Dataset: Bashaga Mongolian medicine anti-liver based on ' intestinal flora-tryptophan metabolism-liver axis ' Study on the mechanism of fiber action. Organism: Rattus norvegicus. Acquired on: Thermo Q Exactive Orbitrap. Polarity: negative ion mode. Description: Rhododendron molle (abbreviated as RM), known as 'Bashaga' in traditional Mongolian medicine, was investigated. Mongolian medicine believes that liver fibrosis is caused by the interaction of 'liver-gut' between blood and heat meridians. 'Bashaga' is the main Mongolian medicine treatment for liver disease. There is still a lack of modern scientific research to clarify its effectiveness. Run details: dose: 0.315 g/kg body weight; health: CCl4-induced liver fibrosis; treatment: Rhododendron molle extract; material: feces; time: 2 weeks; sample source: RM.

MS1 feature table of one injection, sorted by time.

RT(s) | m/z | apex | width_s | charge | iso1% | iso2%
717 | 550.281 | 6.4e4 | 69 | - | - | -
717 | 240.901 | 6.1e4 | 19 | - | - | -
717 | 764.900 | 6.0e4 | 24 | - | - | -
717 | 684.467 | 5.8e4 | 11 | - | - | -
717 | 669.505 | 3.5e4 | 13 | - | - | -
719 | 126.904 | 5.8e5 | 75 | - | - | -
719 | 264.944 | 4.9e5 | 32 | 1 | 6 | -
719 | 591.462 | 3.5e5 | 34 | 1 | 46 | -
719 | 137.009 | 3.1e5 | 36 | - | - | -
719 | 115.923 | 2.6e5 | 47 | - | - | -
719 | 356.047 | 2.3e5 | 13 | - | - | -
719 | 328.052 | 2.2e5 | 13 | - | - | -
719 | 525.325 | 2.1e5 | 13 | - | - | -
719 | 673.539 | 2.0e5 | 11 | 1 | 40 | -
719 | 115.887 | 1.1e5 | 43 | - | - | -
719 | 589.479 | 1.0e5 | 9 | - | - | -
719 | 575.464 | 9.7e4 | 11 | - | - | -
719 | 552.897 | 9.4e4 | 9 | - | - | -
719 | 367.918 | 8.8e4 | 13 | - | - | -
719 | 452.896 | 7.8e4 | 13 | - | - | -
719 | 115.926 | 7.5e4 | 24 | - | - | -
719 | 339.199 | 7.2e4 | 24 | - | - | -
719 | 382.942 | 6.9e4 | 9 | - | - | -
719 | 134.920 | 5.6e4 | 34 | - | - | -
719 | 119.024 | 5.0e4 | 19 | - | - | -
721 | 479.283 | 2.6e5 | 73 | 1 | 37 | -
721 | 779.561 | 1.1e5 | 11 | - | - | -
721 | 202.928 | 1.0e5 | 26 | - | - | -
721 | 136.025 | 8.5e4 | 19 | - | - | -
721 | 129.018 | 7.1e4 | 19 | - | - | -
721 | 762.570 | 6.2e4 | 11 | - | - | -
721 | 145.918 | 5.9e4 | 41 | - | - | -
721 | 163.025 | 5.3e4 | 28 | - | - | -
726 | 926.567 | 5.6e4 | 6 | - | - | -
726 | 408.191 | 5.2e4 | 15 | - | - | -
726 | 492.167 | 4.3e4 | 11 | - | - | -
728 | 593.478 | 3.3e5 | 9 | 1 | 37 | -
728 | 369.173 | 1.3e5 | 6 | - | - | -
728 | 656.474 | 1.2e5 | 9 | - | - | -
728 | 544.325 | 9.5e4 | 6 | - | - | -
728 | 475.342 | 7.5e4 | 15 | - | - | -
728 | 519.054 | 7.1e4 | 6 | - | - | -
728 | 676.440 | 5.0e4 | 15 | - | - | -
728 | 343.920 | 4.2e4 | 28 | - | - | -
728 | 244.848 | 3.7e4 | 21 | - | - | -
728 | 310.842 | 3.7e4 | 26 | - | - | -
728 | 351.962 | 3.5e4 | 17 | - | - | -
730 | 309.174 | 4.8e5 | 13 | 1 | 15 | -
730 | 517.056 | 1.3e5 | 13 | - | - | -
730 | 515.059 | 1.1e5 | 13 | - | - | -
730 | 394.151 | 6.1e4 | 11 | - | - | -
730 | 594.967 | 4.7e4 | 13 | - | - | -
730 | 739.765 | 3.5e4 | 11 | - | - | -
732 | 596.287 | 1.0e5 | 11 | - | - | -
732 | 140.024 | 5.1e4 | 15 | - | - | -
732 | 519.241 | 5.1e4 | 9 | - | - | -
734 | 515.352 | 2.0e5 | 9 | - | - | -
734 | 596.964 | 4.8e4 | 15 | - | - | -
734 | 136.014 | 3.9e4 | 24 | - | - | -
734 | 571.436 | 3.8e4 | 17 | - | - | -
737 | 904.853 | 2.5e5 | 13 | 1 | 24 | 82
737 | 397.332 | 1.9e5 | 11 | 1 | 30 | -
737 | 908.848 | 1.5e5 | 11 | 1 | 29 | 55
737 | 902.857 | 1.4e5 | 9 | - | - | -
737 | 341.269 | 1.1e5 | 11 | - | - | -
737 | 498.297 | 5.9e4 | 17 | - | - | -
737 | 564.260 | 4.8e4 | 15 | - | - | -
737 | 748.520 | 4.6e4 | 15 | - | - | -
737 | 224.803 | 4.1e4 | 28 | - | - | -
739 | 497.257 | 1.3e5 | 13 | 1 | 45 | -
739 | 383.190 | 7.3e4 | 15 | - | - | -
739 | 233.154 | 5.4e4 | 19 | - | - | -
739 | 360.714 | 5.2e4 | 13 | - | - | -
741 | 575.463 | 4.1e5 | 15 | 1 | 35 | -
741 | 382.332 | 1.6e5 | 6 | - | - | -
741 | 614.951 | 1.1e5 | 21 | - | - | -
741 | 558.474 | 7.4e4 | 11 | - | - | -
741 | 589.479 | 6.6e4 | 9 | - | - | -
741 | 627.531 | 4.7e4 | 11 | - | - | -
741 | 584.286 | 4.4e4 | 19 | - | - | -
743 | 521.257 | 8.8e4 | 17 | 1 | 20 | -
743 | 243.911 | 8.0e4 | 19 | - | - | -
743 | 500.313 | 6.2e4 | 34 | - | - | -
743 | 219.946 | 5.1e4 | 24 | - | - | -
743 | 507.441 | 5.0e4 | 13 | - | - | -
745 | 888.858 | 6.0e4 | 11 | - | - | -
745 | 133.998 | 4.1e4 | 32 | - | - | -
745 | 275.904 | 3.7e4 | 41 | - | - | -
747 | 341.269 | 1.0e5 | 9 | - | - | -
747 | 890.855 | 7.8e4 | 9 | - | - | -
747 | 211.882 | 6.9e4 | 34 | - | - | -
747 | 633.506 | 6.4e4 | 15 | - | - | -
747 | 537.873 | 5.6e4 | 19 | - | - | -
747 | 433.205 | 4.7e4 | 11 | - | - | -
747 | 227.830 | 4.7e4 | 19 | - | - | -
747 | 557.314 | 4.6e4 | 11 | - | - | -
747 | 408.348 | 4.0e4 | 6 | - | - | -
747 | 163.907 | 3.9e4 | 17 | - | - | -
747 | 123.901 | 3.5e4 | 21 | - | - | -
749 | 532.925 | 4.3e5 | 19 | 1 | 11 | 36
